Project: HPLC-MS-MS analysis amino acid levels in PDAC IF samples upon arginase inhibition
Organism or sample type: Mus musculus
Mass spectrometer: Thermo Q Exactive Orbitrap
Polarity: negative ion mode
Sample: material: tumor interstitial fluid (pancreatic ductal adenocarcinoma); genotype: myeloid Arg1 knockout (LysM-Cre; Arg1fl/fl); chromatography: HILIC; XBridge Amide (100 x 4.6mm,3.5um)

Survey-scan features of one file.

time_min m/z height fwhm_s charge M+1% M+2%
10.08 60.017 3.5e6 11 - - -
10.08 141.012 3.0e6 17 - - -
10.10 88.041 1.6e6 7 - - -
10.10 345.016 8.2e5 29 - - -
10.10 222.015 7.6e5 35 - - -
10.13 141.061 8.5e5 9 - - -
10.13 263.012 7.3e5 35 1 11 -
10.15 60.017 3.4e6 6 - - -
10.24 60.017 3.7e6 8 - - -
10.27 96.969 8.2e5 25 - - -
10.31 89.025 2.4e7 6 - - -
10.31 119.017 3.2e6 33 1 4 4
10.34 60.017 3.3e6 19 - - -
10.36 89.025 2.5e7 9 - - -
10.36 179.038 3.1e6 10 1 5 2
10.36 221.031 9.5e5 6 - - -
10.41 128.035 9.5e5 9 - - -
10.44 89.025 3.0e7 12 1 3 -
10.44 88.041 1.9e6 20 - - -
10.44 116.972 1.1e6 21 - - -
10.44 195.051 8.9e5 10 1 6 -
10.46 61.988 1.7e6 10 - - -
10.46 191.020 7.6e5 151 - - -
10.48 89.025 3.0e7 16 1 3 -
10.48 140.012 2.8e6 40 - - -
10.48 65.014 1.3e6 48 - - -
10.51 96.969 2.2e6 12 - - -
10.51 116.072 2.1e6 13 - - -
10.56 61.018 1.9e6 7 - - -
10.56 74.025 7.1e5 91 - - -
10.61 96.970 2.5e6 7 - - -
10.61 60.017 2.4e6 10 - - -
10.66 116.072 1.9e6 15 - - -
10.66 88.041 1.8e6 11 - - -
10.68 242.080 1.6e6 56 - - -
10.76 168.043 7.3e5 64 - - -
10.78 90.028 9.3e5 26 - - -
10.99 61.988 2.2e6 41 - - -
11.04 89.025 2.7e7 14 - - -
11.04 96.970 2.2e6 15 - - -
11.09 60.017 2.2e6 6 - - -
11.19 89.025 2.9e7 12 - - -
11.24 98.972 9.1e5 63 - - -
11.27 89.025 2.8e7 8 - - -
11.27 96.970 2.4e6 25 - - -
11.27 88.041 1.7e6 6 - - -
11.29 61.988 2.2e6 22 - - -
11.45 90.028 9.7e5 15 - - -
11.55 88.041 1.6e6 9 - - -
11.60 89.025 2.8e7 8 - - -
11.60 88.041 1.7e6 15 - - -
11.60 65.014 1.4e6 136 - - -
11.63 61.988 2.4e6 37 - - -
11.70 61.018 1.8e6 59 - - -
11.80 133.014 4.8e6 127 - - -
11.83 138.093 4.3e7 31 1 0 -
11.83 89.025 2.8e7 15 - - -
11.83 60.017 2.5e6 7 - - -
11.83 116.072 1.8e6 52 - - -
11.83 88.041 1.6e6 10 1 3 -
11.83 131.083 1.6e6 38 - - -
11.83 137.090 1.5e6 19 - - -
11.88 60.017 2.5e6 15 - - -
11.90 61.018 1.8e6 12 - - -
12.02 88.041 1.6e6 28 - - -
12.05 88.041 1.5e6 6 - - -
12.07 96.970 1.7e6 12 - - -
12.12 145.098 7.2e6 30 1 5 -
12.12 153.112 2.3e6 27 - - -
12.14 173.104 1.9e6 31 1 6 -
12.20 61.988 2.0e6 16 - - -
12.20 61.018 1.7e6 21 - - -
12.22 183.113 1.7e6 31 - - -
12.24 96.970 1.6e6 12 - - -
12.29 89.025 2.6e7 9 1 3 -
12.42 89.025 2.6e7 6 - - -
12.42 61.988 2.3e6 25 - - -
12.47 89.025 2.7e7 15 - - -
12.47 60.017 2.1e6 12 - - -
12.47 96.970 1.6e6 6 - - -
12.52 88.041 1.4e6 6 - - -
12.59 90.028 8.9e5 21 - - -
12.67 88.041 1.4e6 8 - - -
12.74 89.025 2.6e7 32 - - -
12.77 130.087 2.5e6 77 - - -
12.77 88.041 1.5e6 15 - - -
12.79 60.017 2.2e6 20 1 1 -
12.79 96.970 1.9e6 33 - - -
12.79 116.072 1.7e6 56 - - -
12.92 61.018 1.7e6 29 - - -
12.95 90.028 8.9e5 9 - - -
13.00 61.988 2.7e6 37 - - -
13.02 60.017 2.2e6 5 - - -
13.05 89.025 2.7e7 9 - - -
13.07 60.017 1.9e6 8 - - -
13.07 88.041 1.3e6 34 1 7 -
13.15 89.025 2.8e7 11 1 3 -
13.23 61.988 2.8e6 20 - - -
13.23 61.018 1.6e6 14 - - -
13.38 89.025 3.0e7 14 1 4 -
13.41 96.970 1.6e6 23 - - -
13.51 89.025 3.0e7 9 - - -
13.59 96.970 1.8e6 12 - - -
13.61 89.025 3.0e7 14 - - -
13.61 60.017 2.1e6 23 1 2 -
13.64 61.018 1.6e6 51 - - -
13.69 61.988 3.0e6 26 - - -
13.82 121.030 7.3e5 6 - - -
13.84 89.025 3.1e7 5 1 3 -
13.87 89.025 3.1e7 9 1 3 -
13.92 89.025 3.3e7 26 - - -
13.97 60.017 1.9e6 6 - - -
14.07 130.087 2.2e6 22 - - -
14.10 96.970 1.7e6 18 - - -
14.18 89.025 3.4e7 25 1 4 -
14.18 141.017 6.4e6 22 - - -
14.18 60.017 2.1e6 34 - - -
14.18 87.009 7.2e5 6 - - -
14.23 61.018 1.6e6 14 - - -
14.43 121.029 8.4e5 64 - - -
14.48 96.970 1.9e6 11 - - -
14.48 61.018 1.7e6 28 - - -
14.53 61.988 3.3e6 14 - - -
14.61 89.025 3.4e7 26 - - -
14.61 96.970 2.2e6 8 - - -
14.71 96.970 2.2e6 15 - - -
14.92 89.025 3.2e7 11 - - -
14.94 61.988 3.7e6 6 - - -
